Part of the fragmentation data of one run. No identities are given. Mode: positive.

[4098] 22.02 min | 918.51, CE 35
{901.22, 100};{918.53, 88};{902.25, 68};{433.16, 10};{883.14, 9};{432.01, 7};{884.26, 7};{595.11, 5};{415.22, 5};{757.16, 4};{577.29, 2};{594.10, 2};{414.10, 2};{396.10, 2};{758.16, 1};{575.85, 1};{434.24, 1};{739.27, 1}

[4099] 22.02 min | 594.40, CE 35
{594.13, 100};{576.11, 25};{577.11, 7}

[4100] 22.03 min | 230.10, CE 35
{211.75, 100};{212.79, 14};{193.78, 12};{151.85, 3};{209.91, 2}

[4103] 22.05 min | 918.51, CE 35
{901.25, 100};{902.28, 63};{918.50, 54};{433.13, 10};{883.29, 8};{432.06, 7};{415.08, 5};{884.28, 4};{595.16, 4};{414.19, 3};{757.25, 3};{594.14, 2};{416.25, 2};{434.13, 2};{577.24, 2};{559.02, 1}

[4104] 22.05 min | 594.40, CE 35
{594.08, 100};{576.12, 25};{577.10, 7}

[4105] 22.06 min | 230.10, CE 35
{211.74, 100};{193.85, 27};{181.83, 14};{212.91, 12};{201.82, 1};{165.15, 1}

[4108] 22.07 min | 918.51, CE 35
{901.29, 100};{918.66, 95};{902.27, 70};{433.12, 15};{432.08, 10};{883.20, 6};{884.33, 5};{595.04, 5};{415.14, 4};{414.12, 4};{757.08, 3};{594.10, 2};{758.44, 2};{511.07, 2};{577.22, 2};{596.05, 1}

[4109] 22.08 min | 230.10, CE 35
{229.74, 100};{211.79, 1}

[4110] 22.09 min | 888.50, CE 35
{888.18, 100};{871.23, 15};{870.25, 14};{432.10, 2};{853.22, 2};{852.16, 1};{414.18, 1};{726.18, 1};{433.10, 1}

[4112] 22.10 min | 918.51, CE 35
{918.23, 100};{900.28, 16};{901.23, 16};{432.02, 4};{882.35, 2};{883.27, 2};{414.15, 1};{594.15, 1};{756.24, 1};{433.04, 1};{415.18, 1}

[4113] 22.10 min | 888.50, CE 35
{888.22, 100};{871.26, 16};{870.17, 13};{432.00, 2};{853.23, 1};{852.30, 1};{414.13, 1};{726.11, 1}

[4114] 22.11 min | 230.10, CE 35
{211.80, 100};{193.88, 16};{212.87, 6};{209.14, 1};{170.90, 1}

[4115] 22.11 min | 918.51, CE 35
{901.19, 100};{918.57, 65};{902.25, 61};{433.17, 18};{432.03, 15};{883.24, 11};{884.32, 9};{595.14, 8};{415.11, 6};{594.14, 5};{757.27, 4};{559.14, 4};{413.97, 3};{756.47, 3};{511.19, 2};{577.35, 1}

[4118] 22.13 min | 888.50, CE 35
{888.18, 100};{870.28, 15};{871.22, 14};{432.07, 2};{853.27, 1};{852.24, 1};{414.16, 1}

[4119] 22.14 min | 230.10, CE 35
{229.74, 100};{211.73, 1}

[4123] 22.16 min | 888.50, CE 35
{888.25, 100};{871.18, 16};{870.24, 13};{432.08, 2};{853.30, 2};{852.17, 1};{414.12, 1};{726.24, 1}

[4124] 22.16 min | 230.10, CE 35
{211.72, 100};{193.81, 18};{212.76, 10};{194.90, 4};{188.86, 3}

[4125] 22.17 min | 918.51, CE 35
{901.21, 100};{902.23, 66};{433.06, 60};{432.09, 46};{595.11, 20};{594.17, 9};{415.14, 8};{883.22, 8};{559.17, 7};{757.16, 7};{884.32, 6};{414.08, 5};{511.11, 4};{577.11, 4};{558.20, 2};{576.08, 2};{397.20, 2};{510.13, 2}

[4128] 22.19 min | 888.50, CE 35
{888.22, 100};{871.21, 17};{870.23, 13};{432.11, 2};{853.17, 1};{852.15, 1};{414.00, 1};{594.13, 1};{726.20, 1};{433.01, 1}

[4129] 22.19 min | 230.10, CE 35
{229.72, 100};{211.74, 1};{193.78, 1};{181.78, 1};{187.94, 1};{220.78, 1}

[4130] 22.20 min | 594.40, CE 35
{594.13, 100};{576.12, 6};{577.14, 2}

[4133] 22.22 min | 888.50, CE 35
{888.24, 100};{871.34, 17};{870.21, 15};{432.10, 2};{853.29, 2};{852.20, 1};{414.02, 1};{594.21, 1};{727.27, 1}

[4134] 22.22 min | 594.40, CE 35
{594.16, 100};{576.16, 6};{577.12, 3}

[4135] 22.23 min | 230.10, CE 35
{229.74, 100};{211.77, 1}

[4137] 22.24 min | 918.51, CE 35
{918.27, 100};{431.99, 30};{901.27, 18};{900.22, 17};{594.16, 7};{558.11, 3};{414.07, 3};{756.15, 2};{883.29, 2};{433.16, 2};{882.13, 1};{510.06, 1};{540.19, 1};{595.15, 1};{575.96, 1};{528.13, 1}

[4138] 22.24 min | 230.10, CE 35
{229.73, 100};{211.80, 1};{193.79, 1};{212.86, 1}

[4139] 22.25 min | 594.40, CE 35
{594.10, 100};{576.14, 5};{577.25, 2}

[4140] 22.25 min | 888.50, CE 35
{888.15, 100};{871.31, 15};{870.28, 13};{432.10, 2};{853.14, 2};{414.12, 1};{852.26, 1};{727.24, 1};{726.21, 1}

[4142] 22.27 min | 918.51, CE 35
{918.23, 100};{432.04, 24};{900.27, 17};{901.23, 15};{594.12, 6};{558.03, 3};{414.08, 3};{756.24, 2};{883.26, 2};{882.23, 1};{433.06, 1};{510.14, 1};{576.15, 1};{528.05, 1};{595.11, 1}

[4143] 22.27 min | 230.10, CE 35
{211.84, 100};{193.84, 30};{151.97, 3}

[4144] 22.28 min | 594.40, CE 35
{594.15, 100};{576.14, 7};{577.18, 3}

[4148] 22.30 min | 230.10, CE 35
{229.73, 100};{211.73, 1};{193.78, 1}

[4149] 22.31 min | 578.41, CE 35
{578.13, 100}

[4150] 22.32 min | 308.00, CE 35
{307.63, 100};{289.71, 1};{290.79, 1};{279.76, 1};{249.10, 1};{297.71, 1};{224.87, 1};{271.33, 1};{266.81, 1};{262.75, 1};{244.82, 1};{249.83, 1};{262.14, 1};{181.92, 1};{208.88, 1};{235.20, 1};{197.89, 1};{214.24, 1}

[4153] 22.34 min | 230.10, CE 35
{229.74, 100};{211.85, 1}

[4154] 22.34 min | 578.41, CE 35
{578.16, 100};{560.09, 1}

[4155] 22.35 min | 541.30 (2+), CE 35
{578.10, 100};{535.07, 45};{486.42, 25};{324.68, 17};{416.10, 16};{450.88, 11};{736.38, 6};{485.64, 6};{531.98, 4};{370.17, 3};{540.92, 2};{737.12, 2};{536.09, 2};{648.58, 1};{369.43, 1};{522.73, 1}

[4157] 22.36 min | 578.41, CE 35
{578.11, 100};{561.16, 1};{559.96, 1}

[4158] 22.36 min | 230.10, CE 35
{229.73, 100};{211.73, 1};{212.82, 1};{193.82, 1}

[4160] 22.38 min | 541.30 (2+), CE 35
{578.17, 100};{535.06, 54};{486.32, 27};{416.07, 16};{324.75, 15};{736.44, 8};{450.98, 8};{369.67, 6};{737.10, 5};{532.07, 4};{536.12, 3};{522.82, 2};{324.08, 2};{450.19, 2};{648.68, 2};{485.17, 2};{491.22, 1}

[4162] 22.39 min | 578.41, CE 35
{578.16, 100}

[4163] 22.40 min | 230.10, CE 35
{229.72, 100};{211.84, 1};{193.83, 1};{212.78, 1};{211.18, 1};{194.90, 1}

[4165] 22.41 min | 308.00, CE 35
{307.68, 100};{265.70, 1};{289.75, 1}

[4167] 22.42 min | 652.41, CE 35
{592.13, 100};{652.06, 44};{593.17, 15};{633.99, 12};{574.13, 4};{635.09, 2}

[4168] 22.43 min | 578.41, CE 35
{578.17, 100}

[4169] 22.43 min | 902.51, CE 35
{902.21, 100};{885.33, 5};{416.06, 4};{884.25, 2};{578.16, 2};{398.15, 1};{899.16, 1};{740.19, 1}

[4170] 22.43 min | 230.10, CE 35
{229.75, 100}

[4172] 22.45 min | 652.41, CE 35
{592.05, 100};{652.09, 44};{593.12, 15};{634.03, 10};{574.11, 5};{635.13, 2}

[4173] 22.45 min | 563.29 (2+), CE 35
{652.02, 100};{456.38, 26};{490.01, 14};{294.67, 14};{472.93, 7};{653.04, 6};{324.71, 4};{554.05, 3};{487.97, 3};{486.40, 2};{406.95, 2};{618.55, 2};{592.18, 2};{392.06, 1};{455.14, 1};{553.19, 1};{471.94, 1}

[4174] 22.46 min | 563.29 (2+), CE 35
{652.04, 100};{653.07, 39};{456.54, 23};{294.68, 13};{490.07, 12};{473.06, 8};{554.12, 6};{324.63, 5};{491.04, 4};{455.76, 3};{406.92, 3};{487.80, 2};{618.35, 2};{392.14, 2};{563.31, 2};{457.71, 2};{592.14, 2};{486.45, 1}

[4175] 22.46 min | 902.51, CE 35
{902.26, 100};{885.29, 4};{416.09, 4};{884.27, 3};{578.14, 1};{398.07, 1};{740.19, 1}

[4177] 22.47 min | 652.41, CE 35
{592.12, 100};{652.06, 44};{593.19, 18};{634.02, 12};{574.05, 5};{635.17, 2};{575.15, 1}

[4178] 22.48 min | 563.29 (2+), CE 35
{652.08, 100};{456.49, 18};{490.03, 13};{294.68, 13};{653.15, 7};{472.78, 7};{455.83, 5};{553.81, 4};{324.77, 4};{406.97, 2};{487.89, 2};{486.56, 2};{392.03, 1};{618.49, 1};{324.14, 1}

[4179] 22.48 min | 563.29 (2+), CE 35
{652.11, 100};{653.06, 17};{456.49, 16};{294.72, 12};{490.03, 10};{455.81, 5};{472.99, 5};{553.98, 4};{324.62, 3};{472.28, 3};{487.89, 2};{406.79, 2};{618.56, 2};{457.59, 2};{490.99, 2};{592.23, 1};{392.03, 1}

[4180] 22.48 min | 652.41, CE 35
{593.18, 100};{635.02, 13};{592.33, 12};{594.16, 6};{575.14, 5};{546.10, 1}

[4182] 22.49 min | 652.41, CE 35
{592.10, 100};{652.07, 48};{593.12, 21};{634.02, 14};{574.18, 5};{635.15, 2};{575.14, 1}

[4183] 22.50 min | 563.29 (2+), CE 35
{652.07, 100};{456.42, 20};{294.67, 14};{490.13, 13};{472.87, 7};{324.56, 5};{455.76, 5};{553.77, 4};{406.65, 3};{652.99, 3};{487.79, 2};{618.56, 2};{486.61, 1};{472.01, 1}

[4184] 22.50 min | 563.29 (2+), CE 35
{652.04, 100};{456.42, 22};{653.05, 14};{294.60, 12};{489.99, 10};{553.95, 6};{324.65, 5};{473.03, 4};{406.78, 3};{487.71, 2};{592.09, 2};{491.05, 2};{472.34, 1};{618.39, 1};{486.24, 1}

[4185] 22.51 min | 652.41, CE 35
{593.13, 100};{635.02, 13};{592.24, 10};{594.16, 9};{575.14, 5};{636.11, 1}

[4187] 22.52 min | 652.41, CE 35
{592.07, 100};{652.08, 45};{593.22, 18};{633.96, 12};{574.12, 4};{635.02, 2};{575.14, 1}

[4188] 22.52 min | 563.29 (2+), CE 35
{652.09, 100};{456.44, 19};{294.63, 14};{490.06, 13};{653.13, 11};{472.58, 4};{324.70, 4};{553.88, 4};{455.82, 3};{473.26, 2};{618.41, 2};{406.72, 2};{487.86, 2};{486.75, 1};{592.12, 1};{457.49, 1};{491.09, 1}

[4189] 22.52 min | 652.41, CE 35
{593.06, 100};{634.98, 11};{594.08, 11};{575.08, 4};{636.02, 2}

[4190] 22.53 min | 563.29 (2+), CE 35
{652.06, 100};{653.07, 20};{456.52, 17};{294.69, 13};{490.00, 11};{472.89, 7};{455.89, 6};{324.62, 5};{554.05, 4};{406.76, 4};{487.76, 2};{457.50, 2};{491.11, 2};{392.11, 1};{486.50, 1};{618.60, 1};{592.17, 1}

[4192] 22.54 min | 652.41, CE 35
{592.08, 100};{652.07, 43};{593.12, 13};{634.05, 10};{574.13, 4};{635.05, 2}

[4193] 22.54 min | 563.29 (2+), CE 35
{652.07, 100};{653.07, 39};{456.50, 22};{294.72, 14};{490.02, 13};{473.00, 7};{455.73, 4};{324.70, 4};{491.11, 3};{487.97, 2};{407.18, 2};{553.67, 2};{554.40, 2};{392.09, 2};{592.11, 2};{486.54, 2};{457.57, 2};{618.58, 2}

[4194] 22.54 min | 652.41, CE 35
{593.01, 100};{634.99, 11};{594.12, 9};{575.13, 4};{636.17, 1}

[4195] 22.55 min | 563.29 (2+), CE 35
{652.07, 100};{653.07, 22};{456.62, 21};{294.69, 13};{490.01, 12};{553.93, 6};{472.95, 6};{324.62, 5};{455.79, 2};{406.97, 2};{618.55, 2};{592.14, 2};{491.05, 2};{392.02, 2};{472.13, 2};{488.03, 2};{487.37, 1};{486.23, 1}

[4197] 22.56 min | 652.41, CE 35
{592.06, 100};{652.08, 44};{593.10, 16};{634.04, 13};{574.09, 4};{635.06, 2};{545.07, 1}

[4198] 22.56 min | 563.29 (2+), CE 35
{652.07, 100};{456.49, 21};{294.68, 14};{489.98, 14};{472.69, 8};{324.56, 5};{455.84, 4};{653.03, 3};{406.99, 2};{487.65, 2};{554.08, 2};{553.45, 2};{486.55, 2};{392.03, 2};{618.33, 2};{591.95, 1};{406.22, 1}

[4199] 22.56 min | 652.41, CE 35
{593.05, 100};{594.10, 12};{635.04, 10};{575.15, 4};{636.16, 2}

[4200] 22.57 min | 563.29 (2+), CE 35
{652.06, 100};{456.39, 23};{653.08, 23};{294.68, 13};{490.04, 13};{472.78, 7};{324.66, 4};{406.80, 3};{553.92, 3};{491.07, 2};{457.53, 2};{392.04, 2};{487.64, 1};{618.60, 1};{592.09, 1};{486.37, 1}

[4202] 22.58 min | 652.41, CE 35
{592.08, 100};{652.11, 49};{593.10, 22};{634.05, 12};{574.08, 5};{635.10, 3};{575.14, 1}

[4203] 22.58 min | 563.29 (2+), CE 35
{652.01, 100};{456.39, 24};{294.74, 15};{490.04, 13};{653.01, 7};{472.80, 6};{324.60, 5};{553.94, 4};{406.87, 2};{455.46, 2};{486.30, 2};{488.01, 2};{472.10, 1};{618.53, 1};{592.06, 1};{553.21, 1};{391.99, 1}

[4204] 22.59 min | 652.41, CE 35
{593.16, 100};{635.01, 13};{594.07, 10};{592.25, 8};{574.99, 5};{636.10, 1}

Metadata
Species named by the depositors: Solanum lycopersicum
Acquired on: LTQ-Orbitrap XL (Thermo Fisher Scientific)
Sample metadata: cultivar: Micro-Tom; dev stage: stage 1 fruit; tissue: fruit; organism: Solanum lycopersicum; ecotype: Micro-Tom
Study: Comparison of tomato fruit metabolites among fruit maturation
